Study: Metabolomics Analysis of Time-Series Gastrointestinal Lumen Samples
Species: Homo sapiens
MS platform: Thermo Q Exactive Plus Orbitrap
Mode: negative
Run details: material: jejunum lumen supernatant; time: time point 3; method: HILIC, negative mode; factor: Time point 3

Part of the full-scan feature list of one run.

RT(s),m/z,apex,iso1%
429,140.1485,4.2e5,7
429,118.9291,1.8e5,-
429,165.0209,1.4e5,5
429,462.2344,7.4e4,25
429,197.0653,1.7e5,6
429,115.9191,1.6e5,-
429,116.0238,8.6e4,-
429,527.2971,2.9e5,29
429,118.9291,1.8e5,-
430,75.0072,1.5e5,-
430,98.9703,8.3e4,-
430,187.0365,8.1e4,8
430,116.9269,2.3e5,-
430,82.9525,7.4e4,-
431,116.9269,2.9e5,-
432,403.2006,9.1e4,20
432,227.1389,5.0e5,12
432,344.2178,8.0e4,14
432,116.9269,4.4e5,-
432,82.9526,1.2e5,-
433,115.9191,2.3e5,-
433,162.8375,1.9e5,-
433,541.2638,1.5e5,29
433,364.1867,9.1e4,20
433,330.2023,2.0e5,16
433,293.1498,1.7e5,16
433,132.8662,3.7e5,-
434,100.9320,3.4e5,-
434,173.0027,8.6e4,-
434,92.9264,8.4e4,-
434,94.9790,7.8e4,-
435,116.9269,5.7e5,-
435,132.8662,4.3e5,-
435,286.1763,3.7e5,14
435,134.8636,3.4e5,-
435,82.9526,1.5e5,-
435,136.8615,1.3e5,-
435,322.1528,7.4e4,14
435,162.8375,3.8e5,3
435,132.8662,4.1e5,-
